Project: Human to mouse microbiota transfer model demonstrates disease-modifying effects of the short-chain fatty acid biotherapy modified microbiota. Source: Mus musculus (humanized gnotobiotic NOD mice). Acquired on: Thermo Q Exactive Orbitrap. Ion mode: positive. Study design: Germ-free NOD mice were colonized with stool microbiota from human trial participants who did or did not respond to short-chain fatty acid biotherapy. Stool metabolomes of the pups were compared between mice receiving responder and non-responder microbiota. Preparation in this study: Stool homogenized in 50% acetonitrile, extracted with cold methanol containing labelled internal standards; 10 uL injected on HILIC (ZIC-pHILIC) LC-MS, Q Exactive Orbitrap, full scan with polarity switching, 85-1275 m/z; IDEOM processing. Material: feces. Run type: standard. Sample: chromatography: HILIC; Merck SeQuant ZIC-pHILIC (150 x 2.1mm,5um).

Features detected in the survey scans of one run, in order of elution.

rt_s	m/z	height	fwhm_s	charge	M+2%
933	116.1436	9.6e4	18	-	-
934	340.3160	1.7e5	13	-	-
934	373.2587	1.0e5	17	-	-
934	210.1123	9.1e4	27	-	-
935	412.0851	2.5e5	15	-	-
935	212.1121	2.1e5	8	-	-
935	212.1234	1.8e5	20	-	-
935	362.2416	1.0e5	10	-	-
935	324.9088	9.8e4	36	-	-
936	146.0712	1.7e5	21	-	-
936	158.0816	1.2e5	89	-	-
936	332.1636	1.0e5	16	-	-
937	112.9799	3.0e5	55	-	-
937	252.9190	1.5e5	43	-	-
937	262.1443	1.1e5	32	-	-
937	232.0428	1.1e5	43	-	-
937	238.1442	1.1e5	36	-	-
937	360.1818	1.0e5	38	-	-
937	142.1229	1.0e5	54	-	-
938	370.0531	2.7e5	16	-	-
938	392.0343	1.7e5	19	-	-
938	313.0859	1.1e5	25	-	-
938	365.2066	1.0e5	6	-	-
938	240.1429	9.7e4	40	-	-
939	307.2132	1.5e5	16	-	-
939	413.7914	1.5e5	17	-	-
939	414.0174	1.2e5	18	-	-
939	115.1232	8.9e4	42	-	-
940	147.1149	3.1e5	20	-	-
940	212.0624	2.5e5	6	-	-
940	340.3384	1.8e5	5	-	-
940	343.2642	1.4e5	44	-	-
940	340.6935	1.1e5	6	-	-
940	226.1805	9.8e4	20	-	-
940	274.9355	8.9e4	18	-	-
941	340.2038	1.7e5	10	-	-
941	104.1071	1.2e5	35	-	-
941	86.0965	1.1e5	23	-	-
941	679.4521	1.1e5	34	-	-
941	102.0340	1.0e5	16	-	-
941	144.1022	9.9e4	7	-	-
941	218.1032	9.9e4	9	-	-
941	252.9297	9.4e4	17	-	-
942	146.1058	4.9e5	22	-	-
942	100.1121	1.9e5	6	-	-
942	452.3567	1.4e5	20	-	-
942	129.1025	1.1e5	118	-	-
942	146.0740	1.1e5	11	-	-
944	310.0756	5.7e5	102	1	-
944	89.0711	4.5e5	7	-	-
944	146.1024	3.0e5	3	-	-
944	349.0736	2.3e5	16	-	-
944	357.2832	1.1e5	135	-	-
944	174.1129	1.0e5	19	-	-
944	290.8850	1.8e5	107	-	-
944	328.1043	1.2e5	94	-	-
944	380.8758	1.1e5	12	-	-
944	193.0958	1.1e5	33	-	-
944	379.2387	1.0e5	47	-	-
944	480.8202	9.4e4	18	-	-
944	540.7802	9.1e4	11	-	-
945	359.2348	1.5e5	29	-	-
946	212.0574	2.3e5	9	-	-
949	260.9123	9.8e4	45	-	-
949	373.2585	9.3e4	19	-	-
950	123.0447	9.7e4	313	-	-
951	146.0953	1.6e5	6	-	-
951	277.7313	1.1e5	5	-	-
952	213.1235	1.2e5	82	-	-
953	146.0986	1.5e5	7	-	-
953	146.1401	1.1e5	10	-	-
953	117.0700	9.1e4	54	-	-
954	89.0711	4.3e5	20	-	-
954	340.3273	1.7e5	14	-	-
954	132.9650	9.8e4	23	-	-
955	212.1286	2.2e5	22	-	-
956	212.0619	2.1e5	19	-	-
957	106.0501	2.2e5	18	-	-
957	332.0574	1.5e5	54	-	-
957	210.1123	1.0e5	10	-	-
957	160.1811	9.1e4	79	-	-
958	365.2070	1.3e5	13	-	-
958	129.9573	1.1e5	45	-	-
958	158.0816	1.0e5	26	-	-
958	564.8350	1.0e5	13	-	-
959	270.0831	2.3e5	61	-	-
959	300.7066	1.7e5	10	-	-
960	425.0445	2.7e5	61	-	-
960	348.2571	1.4e5	8	-	-
960	277.7312	1.2e5	22	-	-
960	155.1072	1.1e5	10	-	-
960	198.1858	1.0e5	39	-	-
960	258.9369	9.5e4	6	-	-
962	340.1914	1.8e5	21	2	-
962	453.4099	1.4e5	29	-	-
964	456.8051	1.1e5	29	-	-
966	212.1122	2.3e5	43	-	-
966	452.3579	1.3e5	22	-	-
967	340.2942	2.1e5	15	-	-
967	134.0603	1.0e5	26	-	-
967	340.3426	9.7e4	11	-	-
967	86.0602	9.1e4	34	-	-
967	307.2138	8.9e4	18	-	-
968	89.0711	4.1e5	6	-	-
968	250.8923	2.8e5	139	-	-
968	100.1122	2.1e5	30	-	-
968	291.0929	1.3e5	58	-	-
968	256.0595	9.4e4	18	-	-
968	348.2574	8.9e4	16	-	-
968	362.2416	1.0e5	38	-	-
968	356.8567	9.8e4	37	-	-
968	343.8957	9.1e4	14	-	-
968	199.1285	8.8e4	22	-	-
969	184.9206	3.4e5	167	-	-
969	252.9290	1.2e5	27	-	-
970	212.1292	2.8e5	5	-	-
970	340.1798	2.0e5	6	-	-
970	160.9018	1.5e5	126	-	-
970	146.9258	1.2e5	114	-	-
970	350.8391	1.1e5	23	-	-
970	212.9363	9.1e4	58	-	-
971	147.1688	1.3e5	67	-	-
971	126.0552	1.1e5	78	-	-
972	444.1633	3.4e5	15	1	-
972	164.0672	2.2e5	84	-	-
972	220.1337	1.7e5	50	-	-
972	340.2044	1.4e5	17	-	-
972	398.3250	1.1e5	20	-	-
973	145.9859	9.3e4	92	-	-
973	542.8546	9.1e4	43	-	-
973	679.5724	9.1e4	41	-	-
974	146.1239	9.3e4	7	-	-
974	313.1760	9.0e4	30	-	-
976	340.1894	1.8e5	8	-	-
976	390.8314	1.3e5	23	-	-
976	418.8483	1.2e5	84	-	-
976	480.8523	9.8e4	36	-	-
976	183.1022	9.6e4	47	-	-
977	340.3162	1.7e5	40	-	-
978	405.1994	1.1e5	89	-	-
979	564.8346	8.9e4	16	-	-
982	212.0570	2.5e5	11	-	-
982	241.0315	1.4e5	17	-	-
982	302.5655	1.1e5	29	-	-
985	340.7180	1.2e5	9	-	-
985	111.0555	9.5e4	32	-	-
986	212.1287	2.0e5	10	-	-
986	277.7313	1.4e5	9	-	-
987	227.1524	8.9e4	18	-	-
988	172.1336	2.6e5	209	-	-
989	100.1123	1.9e5	17	-	-
990	239.1494	9.3e4	132	-	-
991	318.8434	9.3e4	20	-	-
992	154.0866	1.2e5	7	-	-
992	325.1135	1.1e5	35	-	-
992	367.1112	1.0e5	40	-	-
993	212.1294	2.6e5	27	-	-
993	340.2039	1.8e5	28	-	-
993	212.0680	1.6e5	24	-	-
993	340.8315	1.1e5	9	-	-
993	351.1659	1.1e5	27	-	-
993	453.4507	9.3e4	9	-	-
994	313.1759	9.1e4	8	-	-
995	251.0547	2.6e5	56	-	-
995	333.1465	1.1e5	16	-	-
996	326.0499	2.8e5	76	-	-
996	382.0828	2.5e5	26	-	-
998	252.0484	3.5e5	53	-	-
998	576.1939	1.8e5	19	-	-
998	191.0849	1.4e5	14	-	-
998	413.7914	1.3e5	18	-	-
998	302.8995	1.3e5	19	-	-
998	158.1654	1.0e5	89	-	-
998	111.0442	9.6e4	109	-	-
999	88.0392	2.4e5	12	-	-
999	209.0692	2.1e5	80	-	-
999	383.0791	1.7e5	26	-	-
999	186.1243	1.2e5	49	-	-
999	191.0960	9.5e4	10	-	-
1000	118.0501	1.5e5	28	-	-
1001	212.0620	1.5e5	41	-	-
1001	387.0876	1.3e5	37	-	-
1001	111.0394	1.1e5	12	-	-
1001	102.0551	9.3e4	28	-	-
1002	208.0935	1.1e5	17	-	-
1002	162.0766	1.1e5	33	-	-
1002	240.1430	9.0e4	29	-	-
1003	453.2782	1.4e5	34	-	-
1004	255.0092	1.3e5	19	-	-
1004	270.0405	1.2e5	23	-	-
1004	421.1744	9.2e4	61	-	-
1005	214.0525	4.6e5	21	-	-
1005	103.1312	1.4e5	27	-	-
1005	158.0969	1.2e5	128	-	-
1005	307.2143	1.1e5	14	-	-
1005	193.1342	9.8e4	103	-	-
1005	130.1342	9.3e4	37	-	-
1006	250.1190	2.9e5	397	-	-
1006	100.1123	2.4e5	200	-	-
1006	453.4100	1.4e5	29	-	-
1006	227.1993	1.2e5	74	-	-
1006	220.9202	9.7e4	15	-	-
1007	212.0682	1.4e5	7	-	-
1007	220.8877	9.2e4	11	-	-
1007	346.8584	9.2e4	7	-	-
1008	212.0790	1.9e5	6	-	-
1008	332.1634	1.3e5	69	-	-
1008	210.1496	1.3e5	9	-	-
1008	398.3250	1.1e5	30	-	-
1008	462.8510	1.0e5	23	-	-
1009	114.1279	1.1e5	40	-	-
1009	224.1009	9.0e4	6	-	-
1012	340.3279	2.0e5	11	-	-
1012	262.1442	1.0e5	91	-	-
1013	340.2942	1.9e5	10	-	-
1014	372.5451	2.1e5	20	-	-
1014	203.0532	1.3e5	16	-	-
1014	456.8048	1.2e5	40	-	-
1014	155.1294	9.5e4	73	-	-
1015	333.1467	1.2e5	63	-	-
1016	96.9574	5.9e5	70	-	-
1016	342.2658	1.6e5	29	-	-
1016	744.0833	1.5e5	31	-	-
1016	315.0989	9.3e4	12	-	-
1017	212.0789	2.0e5	5	-	-
1017	418.8488	1.4e5	25	-	-
1018	324.8599	1.5e5	122	-	-
1019	88.0757	1.6e5	10	-	-
1019	134.0604	1.2e5	4	-	-
1019	313.1760	1.0e5	112	-	-
1019	384.8148	1.0e5	88	-	-
1019	244.1910	9.2e4	22	-	-
1019	343.8960	9.1e4	10	3	-
1020	295.0937	2.6e5	17	-	-
1020	238.1443	1.3e5	26	-	-
1021	89.0711	5.1e5	97	-	-
1021	350.8389	1.1e5	93	-	-
1023	427.0953	1.9e5	15	-	-
1023	221.5777	1.3e5	16	-	-
1024	212.1227	1.3e5	7	-	-
1025	340.2943	1.9e5	13	-	-
1025	212.1123	1.8e5	12	-	-
1026	464.1299	1.7e5	14	-	-
1029	450.7882	1.2e5	122	-	-
1029	180.1032	1.1e5	44	-	-
1029	299.7130	1.0e5	43	-	-
1030	456.8047	1.2e5	54	-	-
1031	178.9036	3.2e5	166	-	-
1031	440.1172	1.2e5	20	-	-
1032	423.0900	1.4e5	12	-	-
1032	398.3246	1.0e5	26	-	-
1033	212.0569	1.7e5	16	-	-
1035	212.9364	9.4e4	33	-	-
1036	340.3156	1.3e5	14	-	-
1036	212.1230	9.2e4	6	-	-
1037	453.2782	1.5e5	19	-	-
1039	318.8437	9.2e4	79	-	-
1039	307.0836	9.2e4	37	-	-
1039	180.9402	9.0e4	109	-	-
1039	343.8961	8.9e4	31	-	-
1040	540.7799	1.2e5	14	-	-
1041	360.1814	1.2e5	9	-	-
1041	187.1448	9.9e4	32	-	-
1043	218.8960	4.2e5	181	-	-
1044	342.8602	1.1e5	104	-	-
1044	402.8836	1.0e5	56	-	-
1044	158.1180	9.5e4	60	-	-
1044	613.1595	9.2e4	21	-	-
1045	96.9574	6.0e5	19	-	-
1045	340.1913	1.9e5	19	-	-
1045	340.2942	1.7e5	7	-	-
1045	212.1232	1.5e5	18	-	-
1045	260.9122	1.1e5	24	-	-
1045	546.7954	1.1e5	30	-	-
1046	228.1233	9.1e4	99	-	-
1048	340.2037	1.8e5	43	-	-
1048	129.1389	1.7e5	88	-	-
1048	212.0681	1.5e5	10	-	-
1048	340.7184	1.3e5	7	-	-
1048	227.1525	1.1e5	9	-	-
1048	380.8765	9.2e4	28	-	-
1050	462.8506	1.0e5	6	-	-
1050	542.8540	9.4e4	19	-	-
1052	302.8692	2.9e5	134	-	-
1053	434.8133	2.3e5	107	-	-
1057	212.0624	1.5e5	19	-	-
1057	145.9859	9.1e4	39	-	-
1058	212.1347	1.2e5	7	-	-
1058	250.1891	9.5e4	48	-	-
1058	183.1023	9.1e4	43	-	-
1059	312.8826	1.0e5	47	-	-
1060	368.8418	2.0e5	107	-	-
1062	334.8656	1.9e5	102	-	-
1062	244.2022	1.3e5	70	-	-
1063	480.8205	9.8e4	37	-	-
1064	398.3251	9.1e4	18	-	-
1064	564.8337	1.1e5	68	-	-
1065	340.3294	1.8e5	12	2	-
1065	212.1296	1.6e5	12	-	-
1067	340.2942	1.9e5	11	-	-
1068	238.1808	8.8e4	97	-	-
1069	290.9055	9.9e4	83	-	-
1073	212.1346	1.1e5	10	-	-
1074	194.9883	2.5e5	15	-	-
1074	263.9109	1.5e5	84	-	-
1075	256.9626	1.0e5	10	-	-
1076	340.3399	1.5e5	11	-	-
1076	356.9101	9.4e4	11	-	-
1076	251.9796	9.1e4	12	-	-
1077	216.9702	1.8e5	13	-	-
1077	227.1524	1.1e5	8	-	-
1078	340.1918	1.8e5	14	2	-
1078	453.2783	1.5e5	47	-	-
1079	340.3157	1.8e5	41	-	-
1079	212.0621	1.5e5	13	-	-
1079	212.1233	1.3e5	13	-	-
1081	340.8043	1.2e5	16	-	-
1082	89.0711	4.0e5	78	-	-
1082	144.1386	1.6e5	177	-	-
1082	453.4102	1.4e5	39	-	-
1082	326.8532	9.7e4	35	-	-
1083	120.9725	1.8e5	72	-	-
1083	212.0684	1.5e5	27	-	-
1084	186.9446	2.4e5	157	-	-
1084	362.2416	1.2e5	18	-	-
1085	136.9502	3.0e5	271	-	-
1086	220.9202	9.2e4	76	-	-
1086	242.9139	9.0e4	8	-	-
1088	129.9574	9.0e4	20	-	-
1088	224.1859	9.9e4	28	-	-
1090	236.8976	3.1e5	109	-	-
1091	96.9575	5.6e5	88	-	-
1092	340.2943	2.2e5	19	-	-
1093	646.7415	8.9e4	15	-	-
1094	462.3506	1.7e5	13	-	-
1096	150.0271	1.4e5	50	-	-
1096	340.7184	1.2e5	26	-	-
1097	304.9378	2.2e5	109	-	-
1097	212.0573	1.4e5	13	-	-
1097	195.0659	8.9e4	155	-	-
1098	340.3275	2.4e5	13	-	-
1099	102.0915	2.5e5	134	-	-
1101	360.1818	1.0e5	19	-	-
1102	340.3163	2.0e5	19	-	-
1102	212.1122	1.6e5	26	-	-
1102	316.1891	1.4e5	69	-	-
1102	292.9826	1.4e5	14	-	-
1102	212.1232	1.3e5	21	-	-
1104	314.9646	1.8e5	14	-	-
1105	302.5658	1.5e5	10	-	-
1105	453.2919	9.8e4	20	-	-
1105	132.0659	9.2e4	192	-	-
1106	340.1801	9.2e4	7	-	-
1107	270.0831	9.1e4	29	-	-
1108	227.1525	9.6e4	24	-	-
1111	410.8253	1.6e5	18	-	-
1111	476.7977	1.2e5	23	-	-
1111	212.0681	1.2e5	13	-	-
1111	163.1333	9.4e4	40	-	-
1112	220.8876	2.0e5	104	-	-
1112	212.0789	1.8e5	8	-	-
1112	129.0661	9.0e4	150	-	-
1113	204.9137	5.8e5	93	-	-
1113	346.8445	1.7e5	36	-	-
1113	302.8990	9.3e4	11	-	-
1113	122.5474	2.5e5	7	-	-
1113	102.0341	1.5e5	7	-	-
1113	286.8599	1.3e5	24	-	-
1116	338.9247	8.9e4	24	-	-
1117	548.7347	1.2e5	17	-	-
1117	215.1757	9.9e4	205	-	-
1118	426.8013	1.8e5	35	-	-
1118	322.8263	1.4e5	12	-	-
1119	526.7489	1.1e5	13	-	-
1119	648.6814	9.8e4	5	-	-
1119	223.9454	9.2e4	62	-	-
1120	260.0019	2.9e5	38	-	-
1120	306.8519	2.8e5	39	-	-
1120	212.1121	1.8e5	9	-	-
1121	319.8799	2.8e5	29	-	-
1121	88.0757	1.9e5	42	-	-
1121	518.7554	1.6e5	18	-	-
1121	195.9595	9.8e4	33	-	-
1121	638.7026	9.7e4	14	-	-
1122	236.9860	2.2e5	30	-	-
1122	340.1920	1.9e5	12	-	-
1122	229.1817	1.7e5	197	-	-
1122	212.0625	1.5e5	13	-	-
1122	502.7863	1.0e5	22	-	-
1123	199.9308	2.9e5	51	-	-
1123	342.2660	1.5e5	17	-	-
1123	224.9796	1.0e5	28	-	-
1123	264.8835	1.0e5	31	-	-
1124	420.7839	2.4e5	31	-	-
1124	404.8205	2.0e5	31	-	-
1124	442.7678	1.7e5	29	-	-
1124	174.1129	1.6e5	28	-	-
1124	540.7363	1.4e5	26	-	-
1125	198.8967	4.0e5	67	-	-
1125	398.8035	2.1e5	24	-	-
